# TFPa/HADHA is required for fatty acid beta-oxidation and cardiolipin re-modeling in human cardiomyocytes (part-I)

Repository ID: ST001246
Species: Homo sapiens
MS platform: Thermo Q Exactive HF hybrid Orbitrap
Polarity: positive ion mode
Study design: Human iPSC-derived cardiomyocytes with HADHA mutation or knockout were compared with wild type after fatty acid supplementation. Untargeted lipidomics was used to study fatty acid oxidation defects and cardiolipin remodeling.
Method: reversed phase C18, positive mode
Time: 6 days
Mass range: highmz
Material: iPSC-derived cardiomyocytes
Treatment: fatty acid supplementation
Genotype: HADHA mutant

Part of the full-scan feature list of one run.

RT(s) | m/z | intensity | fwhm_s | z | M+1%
568 | 1467.923 | 4.4e4 | 7 | 1 | 85
568 | 1446.945 | 4.7e4 | 8 | - | -
569 | 1469.940 | 3.6e4 | 7 | - | -
570 | 1471.956 | 2.7e5 | 4 | 1 | 96
570 | 1493.942 | 2.6e5 | 6 | - | -
570 | 1423.963 | 1.2e5 | 9 | - | -
570 | 1401.981 | 1.2e5 | 8 | 1 | 81
570 | 1419.007 | 1.1e5 | 8 | 1 | 84
570 | 1551.899 | 6.9e4 | 6 | 1 | 128
570 | 1653.845 | 3.2e4 | 5 | - | -
570 | 1704.869 | 3.2e4 | 2 | - | -
570 | 1610.859 | 3.5e4 | 6 | - | -
571 | 1472.455 | 4.4e4 | 4 | - | -
571 | 1493.448 | 3.3e4 | 5 | - | -
571 | 1629.841 | 3.2e4 | 2 | - | -
571 | 1494.942 | 2.2e5 | 6 | - | -
571 | 1496.461 | 1.5e5 | 6 | 1 | 93
571 | 1508.458 | 1.3e5 | 7 | - | -
571 | 1484.966 | 9.4e4 | 5 | 2 | 136
571 | 1424.967 | 8.9e4 | 9 | - | -
571 | 1448.041 | 8.5e4 | 5 | - | -
571 | 1532.455 | 6.9e4 | 7 | - | -
571 | 1494.445 | 5.8e4 | 5 | - | -
571 | 1566.411 | 5.6e4 | 4 | - | -
571 | 1483.453 | 4.7e4 | 5 | 2 | 136
571 | 1705.855 | 4.6e4 | 4 | - | -
571 | 1615.885 | 4.2e4 | 8 | 1 | 88
571 | 1516.443 | 3.9e4 | 2 | - | -
571 | 1680.356 | 3.8e4 | 1 | 1 | 54
571 | 1594.387 | 3.1e4 | 4 | 1 | 93
571 | 1536.422 | 7.2e4 | 6 | 2 | 132
571 | 1554.910 | 5.3e4 | 8 | - | -
571 | 1505.448 | 4.4e4 | 6 | - | -
571 | 1611.853 | 4.4e4 | 5 | - | -
571 | 1585.907 | 4.0e4 | 6 | - | -
571 | 1656.852 | 4.0e4 | 8 | - | -
571 | 1714.880 | 3.7e4 | 3 | - | -
571 | 1547.067 | 3.7e4 | 4 | - | -
571 | 1587.405 | 3.4e4 | 7 | 1 | 82
571 | 1530.036 | 3.3e4 | 5 | 1 | 115
571 | 1677.848 | 4.1e4 | 9 | - | -
571 | 1566.907 | 5.4e4 | 7 | - | -
571 | 1548.427 | 5.0e4 | 6 | - | -
571 | 1619.394 | 3.3e4 | 10 | - | -
572 | 1608.895 | 7.8e4 | 7 | - | -
572 | 1574.901 | 5.9e4 | 8 | - | -
572 | 1482.944 | 4.5e4 | 4 | - | -
572 | 1723.835 | 3.8e4 | 3 | - | -
572 | 1568.917 | 3.7e4 | 4 | - | -
572 | 1699.842 | 3.6e4 | 9 | - | -
572 | 1671.843 | 3.4e4 | 3 | - | -
572 | 1701.839 | 3.2e4 | 3 | - | -
572 | 1617.914 | 6.6e4 | 9 | - | -
572 | 1528.935 | 3.9e4 | 4 | - | -
572 | 1679.362 | 3.5e4 | 5 | 2 | 154
572 | 1565.901 | 6.9e4 | 7 | - | -
572 | 1484.465 | 6.4e4 | 7 | - | -
572 | 1597.901 | 5.8e4 | 7 | - | -
572 | 1583.924 | 4.7e4 | 6 | - | -
572 | 1703.861 | 4.6e4 | 9 | 1 | 92
572 | 1614.878 | 4.3e4 | 5 | - | -
572 | 1667.356 | 3.8e4 | 8 | - | -
572 | 1548.077 | 3.6e4 | 4 | - | -
572 | 1623.881 | 3.5e4 | 6 | 1 | 118
572 | 1604.398 | 3.4e4 | 5 | 1 | 158
572 | 1674.844 | 3.2e4 | 8 | - | -
573 | 1689.816 | 3.9e4 | 3 | - | -
573 | 1662.367 | 3.7e4 | 4 | - | -
573 | 1592.919 | 9.1e4 | 7 | - | -
573 | 1609.400 | 7.1e4 | 7 | - | -
573 | 1575.409 | 6.4e4 | 4 | 1 | 95
573 | 1486.977 | 6.3e4 | 5 | 2 | 118
573 | 1666.870 | 6.1e4 | 7 | 1 | 68
573 | 1525.430 | 6.0e4 | 5 | 1 | 76
573 | 1637.374 | 5.6e4 | 7 | 1 | 88
573 | 1606.920 | 5.6e4 | 4 | - | -
573 | 1537.427 | 5.6e4 | 4 | 2 | 120
573 | 1454.220 | 5.4e4 | 5 | - | -
573 | 1651.387 | 5.4e4 | 7 | - | -
573 | 1680.860 | 4.7e4 | 7 | 1 | 70
573 | 1477.093 | 4.1e4 | 3 | - | -
573 | 1569.429 | 4.1e4 | 5 | 1 | 137
573 | 1681.357 | 3.8e4 | 2 | - | -
573 | 1678.355 | 3.3e4 | 6 | 2 | 170
573 | 1764.822 | 3.3e4 | 2 | - | -
573 | 1513.438 | 3.2e4 | 5 | 1 | 144
573 | 1508.963 | 3.6e5 | 6 | 2 | 150
573 | 1447.030 | 2.7e5 | 5 | - | -
573 | 1635.871 | 1.6e5 | 8 | 1 | 127
573 | 1513.937 | 1.5e5 | 7 | 1 | 107
573 | 1578.415 | 1.4e5 | 6 | 1 | 124
573 | 1548.926 | 1.4e5 | 5 | 2 | 159
573 | 1662.892 | 1.4e5 | 10 | - | -
573 | 1491.956 | 1.3e5 | 6 | 1 | 107
573 | 1517.451 | 1.3e5 | 6 | 1 | 72
573 | 1695.830 | 1.1e5 | 8 | 1 | 86
573 | 1621.902 | 1.0e5 | 7 | - | -
573 | 1495.459 | 7.9e4 | 5 | - | -
573 | 1587.934 | 7.7e4 | 8 | - | -
573 | 1505.939 | 7.6e4 | 5 | 2 | 118
573 | 1535.919 | 7.4e4 | 6 | - | -
573 | 1541.114 | 7.1e4 | 4 | 1 | 102
573 | 1546.429 | 7.0e4 | 6 | 1 | 101
573 | 1721.850 | 6.9e4 | 11 | 1 | 99
573 | 1598.909 | 6.8e4 | 7 | - | -
573 | 1593.894 | 6.7e4 | 8 | 1 | 107
573 | 1571.891 | 6.5e4 | 6 | 1 | 82
573 | 1607.394 | 6.5e4 | 8 | 2 | 143
573 | 1618.910 | 6.4e4 | 8 | - | -
573 | 1555.130 | 6.2e4 | 4 | 1 | 57
573 | 1471.248 | 6.0e4 | 2 | 1 | 83
573 | 1555.916 | 6.0e4 | 8 | 1 | 83
573 | 1645.903 | 5.8e4 | 9 | 1 | 101
573 | 1589.930 | 5.4e4 | 4 | - | -
573 | 1554.416 | 5.3e4 | 3 | 1 | 75
573 | 1567.417 | 5.2e4 | 6 | - | -
573 | 1622.406 | 5.2e4 | 8 | - | -
573 | 1754.789 | 5.0e4 | 8 | 1 | 94
573 | 1716.817 | 4.9e4 | 5 | - | -
573 | 1588.416 | 4.6e4 | 6 | 1 | 95
573 | 1559.928 | 4.4e4 | 4 | - | -
573 | 1779.802 | 4.3e4 | 5 | - | -
573 | 1751.787 | 4.2e4 | 7 | 1 | 86
573 | 1504.447 | 4.2e4 | 5 | - | -
573 | 1624.365 | 4.2e4 | 5 | - | -
573 | 1616.383 | 4.0e4 | 4 | 2 | 100
573 | 1560.430 | 4.0e4 | 3 | 1 | 107
573 | 1657.857 | 3.9e4 | 5 | - | -
573 | 1684.851 | 3.8e4 | 3 | - | -
573 | 1610.888 | 3.7e4 | 5 | - | -
573 | 1738.820 | 3.7e4 | 7 | - | -
573 | 1504.939 | 3.7e4 | 4 | - | -
573 | 1668.353 | 3.7e4 | 2 | 1 | 84
573 | 1647.371 | 3.7e4 | 5 | - | -
573 | 1606.384 | 3.6e4 | 6 | - | -
573 | 1586.399 | 3.4e4 | 2 | 2 | 116
573 | 1529.922 | 3.3e4 | 5 | - | -
573 | 1714.821 | 3.2e4 | 3 | - | -
573 | 1654.851 | 3.2e4 | 5 | 1 | 98
573 | 1700.847 | 3.2e4 | 6 | - | -
573 | 1673.838 | 3.2e4 | 6 | - | -
573 | 1643.875 | 3.2e4 | 4 | - | -
573 | 1626.383 | 3.1e4 | 9 | 2 | 130
573 | 1730.868 | 3.1e4 | 4 | - | -
573 | 1651.878 | 5.2e4 | 5 | - | -
573 | 1597.401 | 4.4e4 | 5 | - | -
573 | 1676.853 | 4.3e4 | 6 | - | -
574 | 1487.991 | 6.9e4 | 4 | - | -
574 | 1618.397 | 4.2e4 | 7 | - | -
574 | 1569.944 | 4.0e4 | 5 | - | -
574 | 1568.420 | 4.0e4 | 6 | - | -
574 | 1634.404 | 4.0e4 | 6 | - | -
574 | 1564.420 | 3.6e4 | 3 | - | -
574 | 1685.880 | 3.4e4 | 6 | - | -
574 | 1585.404 | 3.1e4 | 3 | - | -
574 | 1740.476 | 8.1e4 | 4 | - | -
574 | 1694.832 | 8.0e4 | 10 | - | -
574 | 1720.848 | 6.7e4 | 12 | - | -
574 | 1641.890 | 5.9e4 | 6 | - | -
574 | 1609.904 | 5.8e4 | 3 | - | -
574 | 1723.845 | 5.1e4 | 6 | - | -
574 | 1538.939 | 4.9e4 | 6 | - | -
574 | 1599.910 | 4.7e4 | 9 | - | -
574 | 1613.873 | 4.7e4 | 8 | - | -
574 | 1666.352 | 4.4e4 | 8 | - | -
574 | 1551.924 | 4.3e4 | 1 | - | -
574 | 1649.379 | 4.1e4 | 9 | - | -
574 | 1706.858 | 3.8e4 | 7 | - | -
574 | 1488.486 | 3.8e4 | 3 | - | -
574 | 1691.827 | 3.5e4 | 6 | - | -
574 | 1601.413 | 3.3e4 | 2 | - | -
574 | 1587.954 | 7.2e4 | 3 | - | -
574 | 1567.918 | 5.7e4 | 6 | - | -
574 | 1753.785 | 5.0e4 | 10 | - | -
574 | 1625.874 | 3.6e4 | 5 | - | -
575 | 1522.473 | 1.7e5 | 7 | - | -
575 | 1512.488 | 7.8e4 | 5 | - | -
575 | 1619.899 | 7.2e4 | 9 | 1 | 106
575 | 1649.890 | 6.0e4 | 7 | 1 | 106
575 | 1636.373 | 5.0e4 | 7 | - | -
575 | 1559.435 | 4.1e4 | 7 | - | -
575 | 1529.939 | 3.6e4 | 4 | 2 | 141
575 | 1665.355 | 3.3e4 | 2 | - | -
575 | 1204.334 | 1.5e5 | 4 | 1 | 66
575 | 1511.989 | 1.3e5 | 5 | 1 | 41
575 | 1203.335 | 1.2e5 | 4 | - | -
575 | 1202.335 | 1.0e5 | 4 | - | -
575 | 1741.477 | 8.8e4 | 4 | 1 | 78
575 | 1563.449 | 7.9e4 | 6 | - | -
575 | 1693.826 | 7.6e4 | 9 | - | -
575 | 1563.949 | 6.6e4 | 7 | - | -
575 | 1577.409 | 5.9e4 | 6 | - | -
575 | 1620.399 | 5.6e4 | 8 | 2 | 136
575 | 1558.928 | 5.5e4 | 7 | - | -
575 | 1593.432 | 4.8e4 | 8 | - | -
575 | 1622.904 | 4.4e4 | 8 | - | -
575 | 1738.477 | 4.3e4 | 3 | 1 | 146
575 | 1658.864 | 4.2e4 | 9 | - | -
575 | 1629.859 | 4.0e4 | 6 | - | -
575 | 1610.399 | 4.0e4 | 7 | - | -
575 | 1633.401 | 3.5e4 | 3 | - | -
575 | 1756.794 | 3.7e4 | 9 | - | -
575 | 1595.898 | 3.6e4 | 3 | - | -
575 | 1728.857 | 3.2e4 | 3 | - | -
576 | 1533.971 | 1.3e5 | 7 | - | -
576 | 1591.926 | 9.8e4 | 8 | - | -
576 | 1778.807 | 4.4e4 | 7 | - | -
576 | 1780.804 | 4.3e4 | 9 | - | -
576 | 1634.900 | 3.9e4 | 5 | - | -
576 | 1724.834 | 3.4e4 | 2 | - | -
576 | 1604.936 | 1.7e5 | 10 | 1 | 79
576 | 1511.482 | 1.6e5 | 7 | - | -
576 | 1523.482 | 1.1e5 | 5 | 1 | 39
576 | 1592.429 | 9.4e4 | 8 | - | -
576 | 1561.942 | 7.1e4 | 10 | 2 | 125
576 | 1590.921 | 5.9e4 | 7 | 2 | 167
576 | 1665.901 | 5.0e4 | 5 | - | -
576 | 1600.911 | 3.5e4 | 9 | - | -
576 | 1533.467 | 1.3e5 | 6 | 1 | 66
576 | 1621.405 | 8.2e4 | 7 | - | -
576 | 1650.381 | 5.2e4 | 8 | - | -
576 | 1665.888 | 4.7e4 | 1 | - | -
576 | 1539.953 | 4.3e4 | 6 | 1 | 84
576 | 1302.932 | 3.8e4 | 3 | 1 | 67
577 | 1663.895 | 1.1e5 | 11 | - | -
577 | 1534.974 | 7.3e4 | 7 | - | -
577 | 1512.994 | 4.8e4 | 2 | - | -
577 | 1625.893 | 3.4e4 | 1 | - | -
577 | 1607.927 | 3.4e4 | 3 | - | -
578 | 1605.432 | 3.1e4 | 4 | - | -
579 | 1545.975 | 2.4e5 | 8 | 1 | 101
580 | 1472.962 | 3.8e4 | 11 | - | -
580 | 1548.991 | 3.8e4 | 3 | - | -
584 | 1528.030 | 9.0e4 | 7 | 1 | 88
584 | 1523.070 | 7.9e4 | 7 | - | -
584 | 1507.054 | 6.4e4 | 7 | - | -
584 | 1551.015 | 5.4e4 | 7 | - | -
585 | 1530.038 | 4.1e4 | 7 | - | -
585 | 1571.996 | 4.5e4 | 7 | 1 | 95
585 | 1508.053 | 3.1e4 | 7 | - | -
585 | 1524.076 | 5.6e4 | 6 | - | -
585 | 1550.010 | 5.3e4 | 7 | - | -
590 | 1451.996 | 2.9e5 | 7 | 1 | 83
590 | 1473.972 | 1.6e5 | 7 | 1 | 93
590 | 1495.959 | 1.6e5 | 7 | 1 | 81
590 | 1403.999 | 6.0e4 | 6 | 1 | 78
590 | 1426.985 | 5.6e4 | 7 | - | -
590 | 1421.025 | 5.3e4 | 6 | 1 | 77
590 | 1553.916 | 4.5e4 | 7 | 1 | 106
590 | 1447.958 | 3.8e4 | 7 | 1 | 82
590 | 1469.941 | 3.4e4 | 5 | 1 | 85
591 | 1433.024 | 3.1e4 | 5 | - | -
591 | 1679.425 | 4.5e4 | 5 | - | -
592 | 1430.014 | 2.2e5 | 6 | 1 | 90
592 | 1447.041 | 2.1e5 | 6 | 1 | 84
592 | 1425.980 | 7.2e4 | 7 | - | -
592 | 1637.889 | 4.6e4 | 7 | 1 | 111
592 | 1678.422 | 3.8e4 | 5 | - | -
592 | 1521.974 | 2.7e5 | 7 | 1 | 84
592 | 1579.933 | 1.0e5 | 7 | 1 | 100
592 | 1806.482 | 3.6e4 | 5 | 1 | 115
592 | 1832.497 | 3.3e4 | 4 | 1 | 128
592 | 1602.386 | 3.9e4 | 4 | 1 | 106
592 | 1499.990 | 3.3e5 | 7 | 1 | 87
593 | 1607.957 | 3.8e4 | 7 | - | -
594 | 1730.451 | 5.8e4 | 6 | - | -
594 | 1704.436 | 5.8e4 | 5 | 1 | 106
594 | 1629.406 | 5.6e4 | 4 | - | -
594 | 1664.912 | 3.7e4 | 7 | 1 | 90
594 | 1476.068 | 4.2e4 | 5 | - | -
594 | 1731.454 | 7.2e4 | 5 | - | -
594 | 1484.054 | 5.8e4 | 4 | - | -
594 | 1606.955 | 4.8e4 | 7 | - | -
594 | 1628.403 | 4.7e4 | 5 | - | -
594 | 1630.410 | 3.1e4 | 5 | - | -
595 | 1504.026 | 1.5e5 | 6 | 1 | 88
595 | 1482.044 | 1.4e5 | 6 | 1 | 88
595 | 1276.356 | 1.4e5 | 4 | 1 | 111
595 | 1499.070 | 1.4e5 | 4 | 1 | 63
595 | 1526.006 | 9.2e4 | 6 | 1 | 84
595 | 1547.992 | 7.1e4 | 7 | - | -
595 | 1655.424 | 6.4e4 | 4 | - | -
595 | 1756.466 | 4.5e4 | 5 | 1 | 109
595 | 1654.420 | 5.7e4 | 4 | - | -
596 | 1548.996 | 6.3e4 | 7 | - | -
596 | 1656.428 | 3.8e4 | 4 | - | -
598 | 1680.436 | 5.0e4 | 6 | 1 | 115
599 | 1706.452 | 6.7e4 | 4 | 1 | 125
600 | 1732.467 | 8.4e4 | 4 | 1 | 124
601 | 1758.482 | 8.0e4 | 4 | 1 | 118
606 | 1809.504 | 3.8e4 | 6 | - | -
608 | 1407.018 | 6.0e4 | 10 | 1 | 45
608 | 1450.981 | 5.0e4 | 9 | - | -
608 | 1429.000 | 6.4e4 | 8 | - | -
608 | 1427.997 | 8.2e4 | 8 | - | -
608 | 1406.014 | 6.9e4 | 10 | - | -
608 | 1423.042 | 6.4e4 | 10 | 1 | 83
608 | 1449.977 | 5.8e4 | 10 | - | -
608 | 1471.959 | 5.0e4 | 8 | 1 | 88
609 | 1430.005 | 3.6e4 | 10 | - | -
611 | 1503.010 | 3.7e4 | 9 | - | -
612 | 1455.016 | 6.0e4 | 12 | - | -
612 | 1523.990 | 3.9e4 | 9 | - | -
612 | 1480.026 | 7.5e4 | 9 | - | -
612 | 1432.029 | 5.1e4 | 9 | 1 | 84
612 | 1502.006 | 4.7e4 | 9 | - | -
612 | 1242.114 | 3.8e4 | 3 | 1 | 97
612 | 1450.062 | 3.5e4 | 8 | 1 | 48
612 | 1524.994 | 3.3e4 | 9 | - | -
613 | 1268.130 | 7.6e4 | 4 | 1 | 94
613 | 1481.030 | 6.4e4 | 10 | - | -
613 | 1449.056 | 4.5e4 | 8 | - | -
613 | 1350.375 | 9.5e4 | 4 | - | -
613 | 1351.375 | 1.3e5 | 4 | 1 | 110
613 | 1758.482 | 1.0e5 | 4 | 1 | 132
615 | 1458.044 | 9.3e4 | 7 | 1 | 82
615 | 1784.497 | 2.9e5 | 4 | 1 | 130
615 | 1862.543 | 1.8e5 | 4 | 1 | 132
615 | 1475.070 | 8.7e4 | 7 | 1 | 69
615 | 1889.563 | 5.3e4 | 4 | - | -
615 | 1484.059 | 4.1e4 | 6 | 1 | 78
615 | 1501.086 | 3.6e4 | 6 | 1 | 79
615 | 1806.563 | 3.3e4 | 3 | 1 | 63
615 | 1683.452 | 1.3e5 | 3 | - | -
615 | 1888.558 | 3.8e4 | 5 | - | -
615 | 1294.144 | 3.8e4 | 3 | 1 | 95
616 | 1682.448 | 1.1e5 | 3 | - | -
616 | 1708.465 | 2.6e5 | 4 | 1 | 123
617 | 1760.494 | 3.3e5 | 6 | 1 | 125
617 | 1606.417 | 2.0e5 | 3 | 1 | 105
617 | 1476.296 | 7.0e4 | 3 | 1 | 98
617 | 1320.160 | 4.6e4 | 3 | 1 | 96
617 | 1450.280 | 3.7e4 | 4 | 1 | 108
618 | 1217.989 | 6.0e4 | 4 | 1 | 88
618 | 1627.480 | 5.2e4 | 3 | 1 | 109
618 | 1502.311 | 4.8e4 | 3 | 1 | 99
620 | 1244.003 | 9.4e4 | 5 | 1 | 79
621 | 1786.506 | 2.6e5 | 10 | 1 | 135
621 | 1653.493 | 1.0e5 | 4 | 1 | 120
621 | 1271.022 | 7.8e4 | 6 | - | -
621 | 1608.371 | 6.1e4 | 2 | 1 | 107
621 | 1700.437 | 4.5e4 | 3 | 1 | 111
621 | 1827.398 | 4.0e4 | 3 | - | -
621 | 1756.546 | 3.5e4 | 6 | - | -
621 | 1679.508 | 2.3e5 | 3 | 1 | 122
621 | 1726.449 | 5.8e4 | 3 | 1 | 128
621 | 1471.036 | 4.4e4 | 5 | 1 | 72
621 | 1270.018 | 8.0e4 | 6 | - | -
621 | 1682.521 | 7.2e4 | 3 | 1 | 26
621 | 1752.465 | 5.2e4 | 4 | 1 | 121
621 | 1828.396 | 4.9e4 | 2 | 1 | 81
621 | 1768.426 | 4.8e4 | 3 | 1 | 152
621 | 1272.025 | 4.2e4 | 6 | 1 | 30
621 | 1469.018 | 3.6e4 | 6 | 1 | 74
621 | 1826.390 | 3.3e4 | 2 | - | -
621 | 1710.681 | 3.1e4 | 1 | 1 | 143
621 | 1795.452 | 8.0e4 | 4 | - | -
622 | 1796.453 | 7.7e4 | 4 | 1 | 66
622 | 1794.448 | 5.9e4 | 4 | - | -
622 | 1754.474 | 5.2e4 | 4 | - | -
622 | 1823.473 | 4.4e4 | 4 | - | -
622 | 1852.408 | 4.2e4 | 4 | 1 | 139
622 | 1778.482 | 4.8e4 | 5 | - | -
622 | 1879.429 | 4.6e4 | 5 | - | -
623 | 1820.467 | 4.5e4 | 4 | 1 | 145
624 | 1757.554 | 2.7e5 | 4 | 1 | 119
624 | 1813.528 | 2.1e5 | 6 | - | -
624 | 1839.544 | 2.0e5 | 3 | - | -
624 | 1783.570 | 1.3e5 | 3 | 1 | 110
624 | 1779.482 | 5.7e4 | 5 | 1 | 74
624 | 1880.430 | 4.5e4 | 4 | 1 | 91
624 | 1939.387 | 3.2e4 | 4 | 1 | 80
624 | 1838.541 | 1.5e5 | 4 | - | -
625 | 1864.558 | 9.3e4 | 4 | 1 | 133
625 | 1296.034 | 6.6e4 | 5 | 1 | 83
625 | 1890.576 | 3.8e4 | 4 | 1 | 117
631 | 1424.393 | 7.3e4 | 4 | 1 | 139
633 | 1776.530 | 4.4e4 | 5 | 1 | 114
633 | 1750.515 | 4.1e4 | 7 | - | -
633 | 1752.522 | 3.2e4 | 7 | 1 | 48
634 | 1736.496 | 7.9e4 | 4 | 1 | 128
634 | 1785.583 | 3.8e4 | 4 | 1 | 45
634 | 1762.512 | 2.7e5 | 3 | 1 | 123
634 | 1866.575 | 2.4e5 | 8 | 1 | 127
634 | 1818.556 | 8.5e4 | 4 | - | -
634 | 1810.592 | 7.0e4 | 4 | 1 | 72
634 | 1751.518 | 5.6e4 | 7 | - | -
634 | 1836.608 | 5.3e4 | 4 | - | -
634 | 1783.576 | 4.7e4 | 4 | - | -
634 | 1803.550 | 3.7e4 | 5 | 1 | 66
635 | 1809.590 | 5.4e4 | 4 | - | -
635 | 1817.553 | 2.3e5 | 4 | - | -
635 | 1764.519 | 2.1e5 | 4 | 1 | 44
635 | 1784.578 | 6.4e4 | 4 | - | -
635 | 1792.541 | 6.4e4 | 4 | 1 | 33
635 | 1835.606 | 4.0e4 | 4 | - | -
635 | 1837.612 | 3.3e4 | 5 | - | -
639 | 1322.054 | 4.5e4 | 8 | 1 | 95
639 | 1892.590 | 8.6e4 | 8 | 1 | 122
640 | 1712.490 | 9.9e4 | 1 | 1 | 132
